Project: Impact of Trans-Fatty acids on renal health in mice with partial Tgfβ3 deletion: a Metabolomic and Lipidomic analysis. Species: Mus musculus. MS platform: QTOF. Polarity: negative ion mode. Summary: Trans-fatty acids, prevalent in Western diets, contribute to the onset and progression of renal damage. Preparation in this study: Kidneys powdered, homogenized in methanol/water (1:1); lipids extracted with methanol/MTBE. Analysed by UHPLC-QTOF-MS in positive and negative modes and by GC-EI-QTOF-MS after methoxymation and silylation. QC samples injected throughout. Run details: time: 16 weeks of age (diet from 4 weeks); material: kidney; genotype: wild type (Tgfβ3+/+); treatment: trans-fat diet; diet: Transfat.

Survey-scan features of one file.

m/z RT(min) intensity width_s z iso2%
116.929 13.53 6.8e3 1037 - -
907.532 13.56 3.7e3 20 - -
746.506 13.58 4.8e3 30 - -
745.502 13.63 1.1e4 30 - -
859.534 13.63 7.9e3 19 1 16
776.546 13.69 8.0e4 22 1 11
844.532 13.69 5.8e3 23 - -
883.535 13.71 5.3e4 17 1 16
680.058 13.73 3.8e3 364 - -
762.509 13.74 1.0e5 13 1 10
830.495 13.76 8.1e3 13 1 18
744.497 13.76 4.7e3 20 - -
206.974 13.78 1.5e4 864 - -
180.987 13.81 4.1e3 71 - -
986.533 13.83 3.6e3 26 1 18
850.562 13.84 2.6e5 21 1 -
714.508 13.84 3.0e4 18 1 15
918.547 13.84 1.4e4 23 1 -
806.496 13.89 2.0e4 18 1 14
884.435 13.89 5.9e3 17 1 29
738.510 13.91 3.0e5 15 1 9
874.482 13.93 4.4e3 17 - -
883.429 13.94 5.0e3 16 - -
782.497 13.96 1.8e4 31 1 -
834.565 13.99 3.2e4 36 - -
903.113 13.99 5.8e3 126 - -
828.095 14.01 4.9e3 318 - -
802.562 14.03 2.0e5 31 1 11
962.534 14.03 3.4e3 28 1 -
826.562 14.04 2.5e5 26 1 -
835.566 14.06 1.7e4 36 - -
894.547 14.06 1.2e4 28 1 -
871.549 14.06 5.6e3 32 1 -
902.113 14.09 7.4e3 132 - -
904.112 14.09 4.6e3 135 - -
721.502 14.11 1.2e4 23 1 -
162.983 14.13 1.2e4 883 - -
870.547 14.13 1.1e4 34 - -
843.539 14.13 8.3e3 18 - -
192.993 14.19 8.6e3 538 1 -
770.513 14.21 2.5e4 21 1 19
180.987 14.23 4.3e3 28 - -
856.510 14.29 7.3e3 16 1 -
788.525 14.31 1.1e5 15 1 12
810.562 14.33 6.5e3 29 1 -
690.507 14.34 3.7e3 14 1 -
775.596 14.38 1.4e4 13 1 14
860.580 14.39 7.0e3 36 - -
740.524 14.43 6.8e4 21 1 12
1044.932 14.44 6.8e3 264 - -
876.576 14.48 2.3e4 32 1 -
924.493 14.48 3.5e3 39 1 -
909.446 14.49 8.3e3 24 - -
778.563 14.54 2.9e5 27 1 9
764.526 14.56 5.5e5 22 1 10
832.511 14.56 3.3e4 24 1 15
846.548 14.56 1.5e4 29 1 -
910.452 14.56 1.0e4 23 1 31
718.538 14.56 5.0e3 39 - -
914.533 14.56 3.4e3 31 - -
900.498 14.58 7.4e3 24 1 18
978.439 14.58 4.0e3 26 1 35
781.569 14.59 5.2e3 28 1 -
784.512 14.61 4.0e3 53 1 -
808.513 14.63 3.7e4 31 1 -
810.523 14.68 5.5e3 29 - -
791.540 14.69 3.4e3 16 - -
828.577 14.73 8.7e4 31 1 13
746.514 14.73 8.1e4 14 - -
747.518 14.73 8.1e4 19 1 -
909.549 14.74 1.9e4 17 1 16
896.562 14.74 5.1e3 34 1 29
814.501 14.74 5.0e3 14 - -
815.504 14.74 4.3e3 19 - -
852.577 14.76 1.2e5 32 1 -
920.562 14.76 7.5e3 31 1 -
869.554 14.78 6.8e3 29 - -
861.552 14.79 1.4e4 18 1 17
752.523 14.79 5.0e3 14 1 21
763.568 14.81 5.4e3 32 - -
762.565 14.86 1.2e4 30 - -
953.536 14.86 1.0e4 17 1 -
885.552 14.88 2.7e5 17 1 12
722.514 14.91 1.2e5 14 1 10
790.515 14.93 7.4e3 15 1 -
716.523 14.94 1.7e4 19 1 -
810.557 14.98 9.1e3 28 - -
698.513 14.99 1.0e4 28 - -
699.516 15.04 4.8e3 27 1 -
836.583 15.06 3.1e5 27 1 -
904.568 15.06 1.6e4 29 1 -
118.993 15.06 4.9e3 852 - -
972.554 15.06 3.8e3 31 1 -
760.514 15.08 4.5e3 36 1 -
982.517 15.08 3.9e3 33 1 44
1013.529 15.08 3.4e3 31 1 -
873.566 15.09 5.3e3 31 1 -
804.578 15.11 2.0e5 31 1 11
801.612 15.11 5.5e3 25 - -
872.563 15.14 1.1e4 35 - -
149.007 15.14 7.8e3 462 1 -
812.580 15.28 3.2e4 27 1 -
841.519 15.29 6.2e3 23 1 -
917.451 15.29 3.8e3 23 - -
772.530 15.34 1.9e5 22 1 13
918.457 15.34 4.7e3 24 - -
840.516 15.36 1.2e4 23 - -
908.504 15.36 3.9e3 25 - -
860.580 15.38 8.9e3 23 1 -
788.580 15.39 1.8e4 32 1 -
775.540 15.41 5.9e3 24 - -
790.540 15.46 6.6e4 12 1 -
725.531 15.46 5.2e3 24 1 -
858.526 15.46 5.1e3 15 1 -
887.564 15.47 2.5e4 16 1 16
816.516 15.49 8.4e3 23 1 16
748.530 15.51 1.1e5 22 1 12
786.529 15.51 1.6e4 39 1 -
930.582 15.51 3.6e3 42 1 -
810.530 15.52 1.1e5 37 1 11
862.597 15.52 5.0e4 39 1 -
832.510 15.52 7.0e3 49 1 -
742.540 15.54 5.7e4 17 1 12
894.461 15.54 3.8e3 24 1 -
223.028 15.61 3.4e4 353 1 12
896.496 15.61 3.9e3 20 - -
911.462 15.62 1.3e4 18 - -
766.542 15.64 7.1e5 18 1 10
834.527 15.64 5.5e4 20 1 -
878.591 15.64 2.5e4 38 - -
912.467 15.64 1.8e4 16 1 -
897.490 15.64 4.1e3 20 1 25
979.450 15.64 3.7e3 23 - -
902.513 15.66 1.2e4 18 1 18
980.455 15.67 6.0e3 21 - -
914.471 15.69 5.1e3 18 - -
239.060 15.72 9.5e3 284 1 -
165.041 15.72 4.3e3 168 - -
911.564 15.79 3.8e3 20 1 25
91.022 15.81 5.8e3 230 - -
830.593 15.87 9.6e4 37 1 -
764.581 15.87 2.0e4 40 - -
898.578 15.87 6.1e3 40 1 24
923.581 15.87 4.1e3 33 - -
854.593 15.89 1.1e5 30 1 -
808.605 15.89 6.9e3 54 1 -
814.594 15.89 5.5e3 47 - -
765.584 15.92 8.7e3 41 - -
922.578 15.92 7.7e3 33 - -
832.597 15.96 1.3e4 38 - -
700.529 15.97 2.4e4 21 1 -
977.132 15.99 5.2e3 109 - -
702.540 16.06 3.9e3 27 - -
976.131 16.07 6.5e3 104 - -
978.130 16.09 4.7e3 107 1 35
886.606 16.11 5.0e3 16 1 -
838.597 16.16 5.0e4 33 1 -
906.583 16.19 4.2e3 37 - -
772.398 16.24 5.0e3 20 - -
753.474 16.27 3.9e3 20 1 -
803.628 16.32 1.4e4 22 1 18
774.545 16.41 1.2e5 16 1 -
842.532 16.41 8.9e3 16 1 -
792.556 16.42 2.1e4 16 1 -
878.602 16.44 3.8e4 16 1 32
1175.775 16.46 3.8e3 11 1 35
806.591 16.49 1.5e4 37 1 -
790.597 16.51 5.4e4 45 1 -
856.602 16.54 1.5e4 80 - -
726.544 16.56 1.7e4 26 - -
858.591 16.56 4.4e3 48 - -
818.532 16.59 9.4e3 16 - -
750.545 16.61 1.2e5 16 1 11
727.547 16.61 8.7e3 23 - -
857.609 16.61 7.4e3 38 - -
744.554 16.64 1.4e4 18 1 -
819.535 16.64 5.1e3 17 - -
881.610 16.69 6.1e3 54 - -
840.607 16.77 7.3e3 91 - -
779.489 16.82 5.6e3 21 - -
788.385 16.82 4.9e3 21 1 76
798.413 16.86 7.3e3 22 1 45
808.441 16.87 4.6e3 22 - -
788.545 16.89 1.9e4 45 1 -
794.569 16.89 9.3e3 16 1 17
841.615 16.92 3.8e3 62 - -
822.413 16.92 3.5e3 14 1 45
864.612 16.99 1.8e4 42 1 -
831.649 17.02 4.7e3 37 - -
904.617 17.06 4.0e3 25 1 -
829.644 17.07 3.1e4 30 1 -
832.607 17.09 4.0e4 38 1 16
900.594 17.14 3.4e3 41 - -
816.611 17.17 3.5e3 55 - -
1016.725 17.24 6.7e3 12 1 25
755.489 17.24 4.3e3 15 1 16
828.656 17.24 3.7e3 11 - -
766.383 17.24 3.5e3 17 - -
774.414 17.29 6.2e3 17 1 41
764.385 17.29 4.9e3 18 - -
